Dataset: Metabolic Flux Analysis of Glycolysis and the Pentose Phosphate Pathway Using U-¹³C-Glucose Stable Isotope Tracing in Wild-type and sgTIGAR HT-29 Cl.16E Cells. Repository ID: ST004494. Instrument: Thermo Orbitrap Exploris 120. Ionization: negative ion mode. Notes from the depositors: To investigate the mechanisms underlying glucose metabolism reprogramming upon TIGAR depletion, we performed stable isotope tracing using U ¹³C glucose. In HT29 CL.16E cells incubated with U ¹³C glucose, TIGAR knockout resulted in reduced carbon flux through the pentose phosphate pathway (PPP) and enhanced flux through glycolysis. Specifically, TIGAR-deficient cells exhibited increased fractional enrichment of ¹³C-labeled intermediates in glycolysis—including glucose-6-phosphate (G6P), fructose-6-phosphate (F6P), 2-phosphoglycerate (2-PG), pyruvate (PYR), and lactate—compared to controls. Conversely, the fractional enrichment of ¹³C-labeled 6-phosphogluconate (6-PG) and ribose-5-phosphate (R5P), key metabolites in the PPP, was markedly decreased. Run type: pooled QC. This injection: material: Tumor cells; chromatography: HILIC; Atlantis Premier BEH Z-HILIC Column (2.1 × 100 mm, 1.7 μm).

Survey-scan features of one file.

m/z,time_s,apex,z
884.0736,339,6.3e4,-
565.0450,339,5.1e4,-
581.0330,339,4.1e4,-
441.9858,339,3.8e4,-
737.0036,339,3.2e4,-
878.0654,339,3.2e4,-
879.0282,339,3.1e4,-
712.9765,339,3.0e4,-
548.0412,339,5.0e4,-
630.0450,339,4.4e4,-
746.2834,339,3.4e4,-
700.9950,339,3.1e4,-
574.9429,340,4.0e4,-
415.0902,340,3.9e4,-
427.0153,341,2.7e5,-
433.0035,341,1.9e5,1
550.9952,341,1.8e5,1
411.0211,341,1.6e5,-
572.9769,341,1.6e5,-
647.1107,341,1.0e5,-
578.9069,341,9.0e4,-
530.9803,341,7.8e4,-
480.9296,341,5.3e4,-
706.2400,341,3.4e4,-
513.0667,341,3.0e4,-
552.9593,341,2.0e5,-
605.1932,341,1.6e5,1
458.9473,341,9.5e4,-
630.9192,341,5.8e4,-
924.1754,341,5.2e4,1
563.1229,341,4.3e4,-
410.9272,341,3.8e4,-
532.9434,341,3.6e4,-
672.9181,341,3.1e4,-
410.0276,341,3.1e4,-
521.9830,342,2.5e5,1
610.7992,342,2.5e5,-
554.7789,342,2.2e5,-
618.7841,342,1.4e5,1
452.8015,342,1.4e5,-
634.7432,342,1.4e5,1
732.7213,342,1.3e5,-
558.8877,342,1.2e5,-
394.8590,342,1.1e5,-
632.7761,342,9.5e4,-
444.9523,342,6.5e4,-
440.8419,342,5.1e4,-
678.7082,342,4.5e4,-
640.7650,342,4.3e4,-
572.7603,342,4.3e4,-
891.7760,342,4.1e4,-
624.8075,342,3.8e4,-
708.7761,342,3.6e4,-
550.7772,342,3.5e4,-
793.7982,342,3.4e4,-
738.7444,342,3.2e4,-
684.8302,342,2.3e5,-
706.8122,342,2.2e5,-
458.8095,342,1.6e5,-
652.7558,342,1.3e5,-
902.7654,342,1.2e5,-
782.8072,342,1.2e5,-
880.7841,342,6.7e4,-
498.8489,342,6.4e4,-
1000.7412,342,6.0e4,-
853.7778,342,5.7e4,-
656.7260,342,5.2e4,-
730.7554,342,4.1e4,-
806.7523,342,4.1e4,-
692.7185,342,3.9e4,-
580.8689,342,3.6e4,-
889.2965,342,3.4e4,-
791.3195,342,3.2e4,-
820.6484,342,3.2e4,-
978.7612,342,3.1e4,-
497.7881,342,2.9e4,-
412.8827,343,2.6e5,-
534.8044,343,2.2e5,-
510.8595,343,2.2e5,-
654.7625,343,2.0e5,-
608.8359,343,1.9e5,-
804.7886,343,1.9e5,-
676.7446,343,1.8e5,-
578.7683,343,9.4e4,-
540.8267,343,7.9e4,-
505.9881,343,7.6e4,-
518.8447,343,7.4e4,-
398.9079,343,6.4e4,-
456.8028,343,5.1e4,-
840.3073,343,4.2e4,-
526.8308,343,4.0e4,-
643.7693,343,3.7e4,-
896.6428,343,3.7e4,-
616.7657,343,3.7e4,-
1022.7217,343,3.6e4,-
594.7808,343,3.6e4,-
419.8701,343,3.5e4,-
544.8118,343,3.4e4,-
700.6907,343,3.3e4,-
828.7328,343,3.3e4,-
543.9657,343,3.0e4,-
600.7502,343,3.0e4,-
428.8556,343,2.9e4,-
865.7514,343,2.9e4,-
728.7939,343,2.8e5,-
420.8675,343,1.5e5,-
474.8124,343,1.1e5,-
924.7475,343,1.0e5,-
752.7389,343,9.5e4,-
418.8822,343,8.9e4,-
576.7612,343,8.6e4,-
796.7039,343,8.1e4,-
397.8894,343,8.0e4,-
776.6833,343,7.9e4,-
481.9767,343,7.8e4,-
717.8025,343,5.9e4,-
850.7131,343,5.8e4,-
424.0485,343,5.7e4,-
842.7879,343,5.1e4,-
448.7998,343,4.8e4,-
766.7923,343,4.6e4,-
714.7421,343,4.5e4,-
670.7360,343,4.2e4,-
916.6618,343,4.0e4,-
665.7532,343,4.0e4,-
782.7084,343,3.9e4,-
662.7477,343,3.8e4,-
720.7085,343,3.4e4,-
864.7700,343,3.2e4,-
760.0785,343,3.2e4,-
677.7289,343,3.1e4,-
801.7296,343,2.9e4,-
760.7280,343,2.9e4,-
767.7754,343,2.8e4,-
755.8009,344,7.1e4,-
744.7660,344,7.0e4,-
798.6658,344,6.9e4,-
754.7028,344,6.9e4,-
482.9609,344,6.3e4,-
698.7266,344,5.2e4,-
605.7740,344,5.1e4,-
680.7862,344,4.5e4,-
790.6944,344,4.5e4,-
545.7942,344,3.8e4,-
763.7320,344,3.6e4,-
703.7499,344,3.5e4,-
816.7652,344,3.0e4,-
818.6841,344,3.0e4,-
557.7671,344,2.8e4,-
826.7701,344,1.9e5,-
774.7212,344,1.2e5,-
872.6969,344,9.0e4,-
679.8045,344,7.3e4,-
668.8145,344,6.6e4,-
611.1449,344,5.3e4,-
631.7967,344,5.2e4,-
815.7798,344,4.4e4,-
842.7423,344,4.0e4,-
789.7558,344,3.9e4,-
736.7801,344,3.1e4,-
1044.7026,344,3.0e4,-
848.7510,344,2.4e5,-
946.7275,344,1.1e5,-
548.8154,344,1.1e5,-
585.0763,344,9.1e4,-
619.8257,344,5.6e4,-
729.7762,344,5.4e4,-
654.9954,344,5.0e4,-
948.6931,344,4.5e4,-
778.7651,344,4.2e4,-
582.8084,344,4.2e4,-
849.7356,344,4.0e4,-
496.8628,344,3.9e4,-
435.8520,344,3.6e4,-
687.7921,344,3.5e4,-
448.9108,344,3.2e4,-
560.8013,344,3.2e4,-
465.1113,344,3.1e4,-
642.7887,345,7.5e4,-
581.8275,345,6.8e4,-
894.6799,345,5.6e4,-
740.7663,345,5.5e4,-
751.7561,345,5.4e4,-
604.7914,345,5.0e4,-
777.7813,345,4.9e4,-
405.0734,345,4.1e4,-
788.7715,345,3.9e4,-
838.7437,345,3.1e4,-
509.9870,345,1.7e5,1
486.0417,345,9.9e4,-
646.7895,345,7.3e4,-
739.7842,345,7.2e4,-
702.7674,345,7.1e4,-
442.0021,345,5.8e4,-
1027.0281,345,5.1e4,-
800.7456,345,4.8e4,-
638.8017,345,4.5e4,-
768.9425,345,4.3e4,-
837.7606,345,3.6e4,-
607.9638,345,3.5e4,-
